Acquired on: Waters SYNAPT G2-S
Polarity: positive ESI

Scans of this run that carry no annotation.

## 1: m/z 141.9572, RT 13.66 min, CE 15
<peaks>
(103.957, 100%)
</peaks>

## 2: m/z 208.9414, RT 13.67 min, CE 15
<peaks>
(113.096, 100%)
(122.960, 51%)
(130.907, 56%)
(132.904, 89%)
(140.956, 51%)
(149.908, 56%)
(150.904, 51%)
(150.913, 51%)
(167.916, 60%)
(173.058, 87%)
</peaks>

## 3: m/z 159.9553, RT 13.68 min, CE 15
<peaks>
(154.716, 100%)
</peaks>

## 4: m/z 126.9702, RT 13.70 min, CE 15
<peaks>
(100.898, 28%)
(101.549, 42%)
(103.446, 27%)
(108.566, 53%)
(110.706, 35%)
(111.375, 50%)
(114.761, 27%)
(118.988, 69%)
(125.332, 100%)
</peaks>

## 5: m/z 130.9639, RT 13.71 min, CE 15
<peaks>
(115.858, 100%)
</peaks>

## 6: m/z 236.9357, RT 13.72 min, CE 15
<peaks>
(132.903, 100%)
(133.910, 41%)
(134.901, 18%)
(149.906, 51%)
(150.913, 27%)
(151.919, 15%)
(167.916, 24%)
(170.924, 10%)
(176.897, 12%)
(222.841, 9%)
</peaks>

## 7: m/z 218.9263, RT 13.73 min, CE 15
<peaks>
(113.962, 37%)
(118.920, 37%)
(127.055, 38%)
(132.901, 100%)
(136.931, 49%)
(159.967, 38%)
(160.085, 45%)
(171.896, 34%)
(201.044, 35%)
(216.792, 46%)
</peaks>

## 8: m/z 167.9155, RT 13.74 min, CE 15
<peaks>
(111.968, 66%)
(119.870, 100%)
(125.956, 72%)
(126.991, 64%)
(152.059, 83%)
</peaks>

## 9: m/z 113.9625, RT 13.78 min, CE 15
<peaks>
(106.246, 100%)
(111.643, 28%)
</peaks>

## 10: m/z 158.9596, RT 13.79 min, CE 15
<peaks>
(100.033, 58%)
(112.954, 67%)
(115.052, 100%)
(129.949, 92%)
(142.064, 27%)
(152.886, 29%)
</peaks>

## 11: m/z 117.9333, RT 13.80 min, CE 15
<peaks>
(114.886, 100%)
</peaks>

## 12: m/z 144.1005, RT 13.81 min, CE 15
<peaks>
(103.955, 65%)
(134.231, 28%)
(144.100, 100%)
</peaks>

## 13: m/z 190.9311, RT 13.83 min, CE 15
<peaks>
(108.933, 39%)
(111.968, 100%)
(115.967, 39%)
(122.041, 63%)
(131.930, 37%)
(132.901, 46%)
(148.901, 71%)
(148.918, 37%)
(155.970, 58%)
(165.928, 49%)
</peaks>

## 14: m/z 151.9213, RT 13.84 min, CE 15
<peaks>
(123.165, 100%)
</peaks>

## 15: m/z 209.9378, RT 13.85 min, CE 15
<peaks>
(100.933, 43%)
(132.902, 100%)
(134.893, 31%)
(143.856, 38%)
(149.907, 58%)
(151.907, 36%)
(158.903, 32%)
(166.094, 39%)
(169.900, 62%)
(175.916, 32%)
</peaks>

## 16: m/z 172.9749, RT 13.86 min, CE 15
<peaks>
(102.928, 17%)
(106.033, 100%)
(106.062, 11%)
(112.951, 18%)
(114.955, 10%)
(132.072, 17%)
(146.097, 16%)
(158.093, 14%)
</peaks>

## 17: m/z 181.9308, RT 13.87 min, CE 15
<peaks>
(101.985, 50%)
(113.966, 52%)
(124.894, 40%)
(164.044, 100%)
</peaks>

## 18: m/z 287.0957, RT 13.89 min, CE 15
<peaks>
(128.873, 38%)
(140.862, 38%)
(143.133, 33%)
(157.898, 64%)
(192.872, 36%)
(209.871, 90%)
(218.844, 100%)
(227.878, 67%)
(236.838, 43%)
(264.254, 80%)
</peaks>

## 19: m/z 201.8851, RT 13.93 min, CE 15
<peaks>
(150.432, 97%)
(171.049, 100%)
(176.895, 68%)
</peaks>

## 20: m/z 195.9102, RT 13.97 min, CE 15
<peaks>
(103.103, 55%)
(117.933, 49%)
(119.966, 34%)
(121.917, 26%)
(138.960, 24%)
(150.806, 27%)
(167.996, 36%)
(172.859, 28%)
(188.969, 100%)
(193.859, 64%)
</peaks>

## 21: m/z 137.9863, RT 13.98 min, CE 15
<peaks>
(135.609, 100%)
</peaks>

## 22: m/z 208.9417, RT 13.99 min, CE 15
<peaks>
(122.938, 19%)
(132.901, 54%)
(134.901, 30%)
(149.903, 100%)
(149.943, 19%)
(150.913, 43%)
(151.896, 21%)
(157.083, 24%)
(166.956, 22%)
(167.911, 22%)
</peaks>

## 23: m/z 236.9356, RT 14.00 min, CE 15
<peaks>
(104.955, 12%)
(132.904, 100%)
(133.907, 16%)
(133.912, 14%)
(149.905, 53%)
(150.913, 44%)
(151.922, 12%)
(167.917, 37%)
(168.923, 23%)
(177.898, 19%)
</peaks>

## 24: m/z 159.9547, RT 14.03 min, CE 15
<peaks>
(105.873, 39%)
(107.939, 41%)
(125.863, 40%)
(133.970, 44%)
(137.994, 100%)
(149.042, 51%)
</peaks>

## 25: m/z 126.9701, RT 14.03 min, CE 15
<peaks>
(112.112, 100%)
</peaks>

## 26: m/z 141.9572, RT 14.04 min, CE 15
<peaks>
(110.914, 100%)
(135.765, 100%)
</peaks>

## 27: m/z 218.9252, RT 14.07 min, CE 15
<peaks>
(118.918, 100%)
(120.954, 24%)
(132.903, 21%)
(132.908, 39%)
(142.063, 39%)
(147.040, 22%)
(149.996, 26%)
(150.914, 39%)
(203.826, 23%)
(205.086, 29%)
</peaks>

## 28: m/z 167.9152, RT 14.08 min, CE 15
<peaks>
(111.963, 91%)
(112.954, 73%)
(132.901, 68%)
(152.062, 100%)
</peaks>

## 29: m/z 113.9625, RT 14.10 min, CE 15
<peaks>
(102.541, 100%)
(105.308, 87%)
</peaks>

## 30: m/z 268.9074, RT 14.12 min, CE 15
<peaks>
(114.936, 56%)
(127.887, 75%)
(134.891, 61%)
(149.905, 56%)
(156.891, 63%)
(174.898, 64%)
(182.937, 61%)
(193.082, 100%)
(212.867, 69%)
(230.875, 61%)
</peaks>

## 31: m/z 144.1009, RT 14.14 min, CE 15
<peaks>
(144.106, 100%)
</peaks>

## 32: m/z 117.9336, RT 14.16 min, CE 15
<peaks>
(102.090, 55%)
(114.839, 79%)
(115.966, 55%)
(116.072, 100%)
</peaks>

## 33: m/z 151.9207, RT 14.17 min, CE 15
<peaks>
(104.455, 100%)
(111.665, 23%)
(113.961, 20%)
(113.964, 47%)
(144.401, 18%)
</peaks>

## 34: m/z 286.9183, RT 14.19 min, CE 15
<peaks>
(111.905, 18%)
(166.930, 20%)
(171.858, 15%)
(175.986, 17%)
(192.868, 32%)
(199.933, 17%)
(209.872, 100%)
(227.881, 30%)
(250.845, 15%)
(261.833, 11%)
</peaks>

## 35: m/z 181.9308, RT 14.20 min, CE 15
<peaks>
(113.962, 100%)
</peaks>

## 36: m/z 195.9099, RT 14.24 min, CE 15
<peaks>
(102.115, 71%)
(110.974, 59%)
(116.950, 68%)
(118.917, 54%)
(138.962, 100%)
(149.073, 83%)
(154.905, 46%)
(157.985, 56%)
(160.808, 46%)
(160.841, 63%)
</peaks>

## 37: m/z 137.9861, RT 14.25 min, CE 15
<peaks>
(108.051, 100%)
(113.161, 89%)
(132.756, 78%)
</peaks>

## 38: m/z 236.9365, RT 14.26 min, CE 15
<peaks>
(132.902, 100%)
(133.903, 45%)
(133.913, 34%)
(149.907, 67%)
(150.912, 21%)
(152.906, 17%)
(155.960, 11%)
(156.884, 12%)
(167.915, 61%)
(195.914, 16%)
</peaks>

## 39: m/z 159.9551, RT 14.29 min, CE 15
<peaks>
(101.054, 62%)
(109.941, 100%)
(117.953, 57%)
(129.840, 41%)
(144.993, 68%)
(146.846, 54%)
(151.139, 57%)
(157.934, 41%)
</peaks>

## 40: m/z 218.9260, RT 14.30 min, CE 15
<peaks>
(112.914, 54%)
(114.968, 65%)
(115.055, 53%)
(118.918, 78%)
(128.061, 97%)
(133.910, 100%)
(145.104, 62%)
(166.929, 57%)
(172.857, 73%)
(173.988, 84%)
</peaks>

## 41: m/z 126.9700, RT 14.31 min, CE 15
<peaks>
(114.526, 100%)
</peaks>

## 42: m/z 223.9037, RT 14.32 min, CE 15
<peaks>
(114.948, 17%)
(118.130, 15%)
(120.952, 17%)
(132.903, 75%)
(147.909, 16%)
(149.904, 100%)
(150.915, 39%)
(167.915, 40%)
(169.933, 19%)
(190.935, 23%)
</peaks>

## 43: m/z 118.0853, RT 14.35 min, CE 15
<peaks>
(102.623, 82%)
(103.197, 86%)
(104.826, 95%)
(113.785, 100%)
</peaks>

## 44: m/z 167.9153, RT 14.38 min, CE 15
<peaks>
(112.957, 80%)
(129.075, 100%)
</peaks>

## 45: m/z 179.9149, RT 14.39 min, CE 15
<peaks>
(105.032, 63%)
(135.067, 47%)
(135.091, 70%)
(167.070, 100%)
</peaks>

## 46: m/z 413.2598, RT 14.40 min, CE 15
<peaks>
(249.828, 99%)
(249.837, 77%)
(250.833, 100%)
(265.802, 72%)
(265.810, 56%)
(267.837, 56%)
(272.024, 46%)
(289.077, 56%)
(292.816, 49%)
(354.767, 87%)
</peaks>

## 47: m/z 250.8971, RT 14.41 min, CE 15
<peaks>
(122.098, 20%)
(132.902, 100%)
(132.919, 18%)
(133.910, 26%)
(134.901, 20%)
(149.908, 24%)
(150.913, 48%)
(167.911, 20%)
(167.915, 59%)
(176.914, 21%)
</peaks>

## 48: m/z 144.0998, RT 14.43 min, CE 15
<peaks>
(108.923, 38%)
(119.063, 44%)
(122.084, 100%)
(126.937, 91%)
(134.118, 58%)
(144.097, 44%)
</peaks>

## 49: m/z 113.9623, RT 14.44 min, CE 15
<peaks>
(111.498, 99%)
(113.964, 100%)
</peaks>

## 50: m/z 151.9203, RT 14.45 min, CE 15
<peaks>
(100.676, 46%)
(113.963, 25%)
(133.684, 100%)
</peaks>

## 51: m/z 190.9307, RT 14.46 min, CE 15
<peaks>
(101.239, 100%)
(107.046, 47%)
(119.831, 100%)
(134.891, 49%)
</peaks>

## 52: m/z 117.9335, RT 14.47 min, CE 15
<peaks>
(114.687, 100%)
</peaks>

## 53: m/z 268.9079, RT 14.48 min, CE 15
<peaks>
(101.085, 53%)
(164.935, 59%)
(168.931, 43%)
(179.084, 42%)
(188.008, 44%)
(205.214, 53%)
(226.935, 38%)
(251.915, 63%)
(258.748, 38%)
(260.005, 100%)
</peaks>

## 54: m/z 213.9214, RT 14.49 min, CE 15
<peaks>
(118.917, 64%)
(131.049, 82%)
(132.901, 82%)
(133.910, 44%)
(140.883, 53%)
(154.945, 82%)
(178.854, 100%)
(197.124, 82%)
(203.152, 64%)
(204.836, 90%)
</peaks>

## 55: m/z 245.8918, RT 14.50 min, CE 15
<peaks>
(113.907, 64%)
(120.045, 100%)
(128.915, 74%)
(132.903, 53%)
(144.903, 56%)
(149.907, 56%)
(150.912, 61%)
(165.920, 53%)
(167.919, 98%)
(226.884, 86%)
</peaks>

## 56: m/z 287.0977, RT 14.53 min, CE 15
<peaks>
(128.869, 26%)
(128.875, 28%)
(151.894, 27%)
(168.925, 54%)
(172.858, 21%)
(205.027, 34%)
(209.871, 100%)
(210.879, 31%)
(227.882, 64%)
(227.903, 25%)
</peaks>

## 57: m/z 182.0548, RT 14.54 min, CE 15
<peaks>
(106.953, 82%)
(158.070, 100%)
</peaks>

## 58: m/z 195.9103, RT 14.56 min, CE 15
<peaks>
(105.990, 37%)
(120.949, 36%)
(132.904, 51%)
(138.062, 39%)
(141.929, 100%)
(147.114, 39%)
(154.989, 34%)
(156.044, 53%)
(181.003, 36%)
(181.163, 37%)
</peaks>

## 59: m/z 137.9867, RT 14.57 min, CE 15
<peaks>
(121.575, 100%)
</peaks>

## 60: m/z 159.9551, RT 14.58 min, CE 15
<peaks>
(121.018, 41%)
(128.728, 88%)
(130.063, 100%)
(144.074, 91%)
</peaks>

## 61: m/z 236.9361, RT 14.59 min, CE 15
<peaks>
(132.901, 66%)
(132.905, 88%)
(133.908, 94%)
(133.913, 43%)
(149.907, 100%)
(151.911, 35%)
(153.908, 30%)
(167.913, 30%)
(168.924, 52%)
(202.169, 38%)
</peaks>

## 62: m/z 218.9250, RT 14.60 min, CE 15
<peaks>
(118.921, 100%)
(144.055, 42%)
(150.908, 29%)
(159.019, 46%)
(194.174, 40%)
</peaks>

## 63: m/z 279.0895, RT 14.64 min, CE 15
<peaks>
(134.095, 47%)
(149.908, 45%)
(183.032, 47%)
(191.225, 100%)
(201.041, 90%)
(201.047, 84%)
(209.871, 47%)
(210.866, 58%)
(232.115, 76%)
(279.093, 71%)
</peaks>

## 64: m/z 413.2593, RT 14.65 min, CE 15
<peaks>
(120.975, 61%)
(180.917, 55%)
(250.824, 36%)
(255.714, 77%)
(260.905, 100%)
(280.960, 41%)
(312.837, 41%)
(355.760, 43%)
(396.325, 50%)
(409.856, 66%)
</peaks>

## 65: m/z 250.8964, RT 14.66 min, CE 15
<peaks>
(104.904, 33%)
(132.902, 100%)
(134.908, 24%)
(134.918, 25%)
(149.907, 46%)
(150.906, 38%)
(151.918, 43%)
(167.916, 94%)
(200.926, 34%)
(235.105, 48%)
</peaks>

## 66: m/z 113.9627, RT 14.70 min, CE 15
<peaks>
(105.610, 54%)
(105.733, 36%)
(109.221, 100%)
</peaks>

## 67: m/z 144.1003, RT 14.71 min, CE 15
<peaks>
(104.009, 26%)
(128.070, 35%)
(131.765, 23%)
(144.101, 100%)
</peaks>

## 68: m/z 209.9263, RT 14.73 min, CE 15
<peaks>
(108.043, 100%)
(109.088, 89%)
(132.900, 83%)
(134.894, 51%)
(141.070, 63%)
(145.957, 66%)
(149.904, 57%)
(153.904, 51%)
(155.085, 83%)
(173.980, 51%)
</peaks>

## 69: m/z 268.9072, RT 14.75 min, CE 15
<peaks>
(103.050, 65%)
(119.937, 67%)
(144.985, 72%)
(155.858, 74%)
(188.164, 63%)
(209.075, 65%)
(209.872, 72%)
(210.878, 72%)
(217.803, 67%)
(242.170, 100%)
</peaks>

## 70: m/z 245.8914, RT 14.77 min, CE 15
<peaks>
(126.025, 82%)
(132.901, 78%)
(148.919, 100%)
(149.903, 67%)
(164.928, 36%)
(165.909, 76%)
(166.932, 36%)
(171.154, 42%)
(185.097, 42%)
(208.944, 36%)
</peaks>

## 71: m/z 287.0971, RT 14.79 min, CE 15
<peaks>
(111.891, 38%)
(132.904, 28%)
(156.892, 18%)
(166.935, 17%)
(192.867, 56%)
(193.905, 22%)
(209.872, 100%)
(210.881, 46%)
(227.878, 18%)
(227.883, 24%)
</peaks>

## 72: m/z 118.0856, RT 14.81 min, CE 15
<peaks>
(104.922, 72%)
(106.728, 100%)
(108.466, 88%)
(111.313, 56%)
(113.115, 84%)
(113.676, 69%)
</peaks>

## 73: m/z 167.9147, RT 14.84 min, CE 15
<peaks>
(152.059, 100%)
</peaks>

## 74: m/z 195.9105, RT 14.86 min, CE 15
<peaks>
(101.031, 27%)
(120.955, 27%)
(121.836, 100%)
(131.052, 43%)
(135.043, 59%)
(136.928, 28%)
(156.025, 44%)
(177.957, 52%)
(187.875, 31%)
(188.902, 57%)
</peaks>

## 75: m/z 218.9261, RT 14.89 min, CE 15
<peaks>
(118.919, 100%)
(120.951, 56%)
(128.061, 35%)
(134.920, 27%)
(134.941, 33%)
(143.073, 29%)
(150.916, 37%)
(153.069, 58%)
(175.083, 65%)
(203.811, 69%)
</peaks>

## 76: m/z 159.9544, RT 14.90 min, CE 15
<peaks>
(129.066, 100%)
</peaks>

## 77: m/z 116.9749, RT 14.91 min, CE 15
<peaks>
(103.332, 100%)
(110.072, 81%)
</peaks>

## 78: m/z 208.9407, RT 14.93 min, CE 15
<peaks>
(120.952, 32%)
(132.903, 100%)
(133.133, 25%)
(149.905, 38%)
(151.893, 49%)
(168.925, 20%)
(168.959, 48%)
</peaks>

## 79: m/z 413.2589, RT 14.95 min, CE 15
<peaks>
(248.822, 76%)
(251.062, 69%)
(281.843, 50%)
(302.134, 55%)
(308.777, 83%)
(311.834, 100%)
(349.914, 83%)
(355.765, 69%)
(395.775, 95%)
(396.988, 71%)
</peaks>

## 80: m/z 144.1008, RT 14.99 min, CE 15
<peaks>
(121.969, 12%)
(144.100, 100%)
</peaks>
